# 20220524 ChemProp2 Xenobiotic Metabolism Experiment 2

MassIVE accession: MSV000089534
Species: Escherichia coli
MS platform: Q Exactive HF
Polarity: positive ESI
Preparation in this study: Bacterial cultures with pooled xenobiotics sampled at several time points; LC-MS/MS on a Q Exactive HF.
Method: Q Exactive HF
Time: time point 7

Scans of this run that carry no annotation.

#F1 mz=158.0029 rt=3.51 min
125.0026|100
97.0080|34
106.9922|21
78.9975|9
72.0813|5
113.0600|4
148.0185|4

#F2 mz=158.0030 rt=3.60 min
125.0027|100
97.0080|39
106.9923|22
78.9976|8
72.0816|5
113.0599|5
148.0190|4

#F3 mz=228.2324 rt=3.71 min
228.2322|100
175.0867|7
182.0963|4
116.1074|4
155.1276|4
104.9592|4
191.8560|3

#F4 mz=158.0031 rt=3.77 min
125.0027|100
97.0080|34
106.9923|21
78.9977|7
72.0814|5
113.0599|4
148.0177|3

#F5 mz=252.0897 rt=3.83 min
70.0406|100
219.1924|13
219.2176|10
252.0886|6
104.1076|4
128.9379|4

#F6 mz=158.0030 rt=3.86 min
125.0026|100
97.0080|36
106.9923|21
78.9976|8
113.0600|5
72.0814|4
148.0186|4

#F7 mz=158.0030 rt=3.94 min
125.0026|100
97.0080|35
106.9922|20
78.9976|9
72.0814|6
113.0601|5
148.0189|4

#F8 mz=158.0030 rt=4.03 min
125.0026|100
97.0080|37
106.9922|21
78.9975|9
72.0814|6
113.0598|4
148.0185|4

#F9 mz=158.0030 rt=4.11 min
125.0026|100
97.0080|37
106.9923|21
78.9976|9
72.0814|6
113.0601|5
148.0182|4

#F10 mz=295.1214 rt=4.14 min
127.0125|100
70.0406|78
128.0158|71
295.1207|19
71.0439|12
71.0377|6
140.9917|5
219.8879|4
69.0706|4
141.9950|3

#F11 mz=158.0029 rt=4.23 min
125.0026|100
97.0080|35
106.9922|23
78.9975|8
72.0815|6
148.0185|5
113.0594|4

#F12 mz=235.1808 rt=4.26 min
235.1817|100
192.1249|19
179.1068|13
57.0706|12
193.1342|9
109.1008|3
132.8241|3

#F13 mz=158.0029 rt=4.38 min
125.0026|100
97.0080|37
102.0916|22
106.9922|22
78.9975|9
72.0814|7
57.0705|6
113.0602|5
148.0189|4
120.0236|2

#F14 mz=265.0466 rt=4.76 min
140.0402|100
265.0462|28
141.0478|20
224.8889|6
142.0781|5

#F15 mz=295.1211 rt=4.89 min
70.0406|100
71.0438|16
127.0124|15
128.0157|11
295.1211|10
71.0376|8

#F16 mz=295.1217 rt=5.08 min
70.0406|100
71.0438|15
127.0120|15
128.0156|11
71.0374|8
295.1210|8
110.1472|4
243.7608|4
88.9349|3

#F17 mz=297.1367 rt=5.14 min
70.0406|100
71.0439|16
127.0124|11
71.0376|8
128.0157|8
297.1365|7

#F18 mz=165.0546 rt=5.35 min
165.0546|100
150.0312|11
122.0364|6
79.0546|2
107.0494|2
135.0442|2
109.0648|2
148.0864|1
124.0873|1
107.0133|1
95.0494|1
107.0607|1
137.0601|1
83.0609|1
109.1013|1
141.9797|1
81.0704|1
125.0591|1

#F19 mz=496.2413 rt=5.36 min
435.1874|100
167.9795|41
496.2425|20
124.9372|19
62.9824|8
224.8987|7
185.9899|6
142.9479|4

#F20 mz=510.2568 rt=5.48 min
510.2563|100
167.9795|91
124.9375|78
449.2032|42
185.9900|41
142.9485|26
467.2115|22
407.0961|5
62.0319|4
62.9822|4
372.0975|4
313.2101|4

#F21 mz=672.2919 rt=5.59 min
449.2033|100
552.2639|22
124.9375|16
510.2570|15
167.9792|14
267.8185|5
636.2703|5
172.0341|5
264.0965|5
476.2099|4
93.0289|4
242.1678|4
57.0649|4

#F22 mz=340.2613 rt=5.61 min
74.0970|100
98.9845|43
57.0707|14
155.0460|6
83.0862|5
155.1428|4
64.0906|3
235.0777|3
181.0355|3

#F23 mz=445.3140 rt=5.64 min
445.3130|100
217.9787|20
218.0042|16
303.3337|10
91.0573|6
167.0561|5
50.0098|4

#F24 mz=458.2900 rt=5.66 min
74.0970|100
133.0650|15
57.0706|11
414.7553|4

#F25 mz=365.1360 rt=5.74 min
365.1357|100
220.8612|18
74.0969|14
250.2655|5
362.0480|5
75.0111|5

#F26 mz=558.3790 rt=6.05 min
74.0970|100
133.1013|13
57.0706|12
149.0963|3
171.1012|3

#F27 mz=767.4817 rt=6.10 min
198.9743|100
767.4802|32
219.2079|20
176.9930|10
198.9536|8
216.9831|7
497.2257|5
333.0877|4
451.2116|4
232.8062|4

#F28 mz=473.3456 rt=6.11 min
473.3450|100
221.3333|13
221.3100|12
442.9480|8
56.2380|7
86.4865|7
138.6609|7
333.4316|6
55.0609|6
63.7752|5

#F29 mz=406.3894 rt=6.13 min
74.0970|100
57.0706|10
303.3212|4
272.8120|4

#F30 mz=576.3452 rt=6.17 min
74.0970|100
219.9855|16
57.0706|9
303.3282|5
282.9580|4
132.1730|3
131.0279|3
189.0840|3
85.8655|3

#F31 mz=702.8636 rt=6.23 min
226.9515|100
90.9771|63
158.9642|58
362.9257|7
224.9402|6
224.9624|5
536.1314|5

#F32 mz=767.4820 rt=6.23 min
198.9742|100
767.4831|31
220.0253|11
176.9922|9
124.9370|6
216.9854|5
315.2244|5
423.1821|4
363.7121|4
475.2415|3
194.8393|3
576.1980|3
539.6014|3
104.1065|3
299.2574|3

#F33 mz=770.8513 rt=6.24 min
226.9513|100
158.9642|58
90.9772|58
218.0009|19
217.9740|14
362.9236|12
303.3116|6
303.3455|5
181.1294|4

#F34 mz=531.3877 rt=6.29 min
531.3878|100
217.9823|37
217.9569|10
303.3316|9
185.9529|5
107.9394|5

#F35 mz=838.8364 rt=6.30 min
226.9512|100
158.9643|65
90.9770|50
362.9251|20
224.9420|9
149.9381|8
219.9657|7
216.2541|7
570.3677|6
278.2014|6

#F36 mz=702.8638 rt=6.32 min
226.9516|100
90.9772|79
158.9639|63
195.8176|5
362.9242|5

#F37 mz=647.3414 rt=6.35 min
647.3414|100
527.3912|15
71.9247|4
142.9389|3
567.3845|3
303.3185|2
161.8279|2
584.7584|2
97.9280|1

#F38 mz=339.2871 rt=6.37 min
339.2872|100
303.3375|11
81.0700|5
134.1269|4

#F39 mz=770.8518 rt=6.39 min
226.9515|100
90.9771|66
158.9642|57
303.3432|9
362.9253|8
303.3116|6
89.0317|5

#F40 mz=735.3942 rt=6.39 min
735.3927|100
217.9115|48
615.4459|15
303.3317|9
131.0717|6
116.9942|5
382.8819|5
69.9924|5
403.4350|5
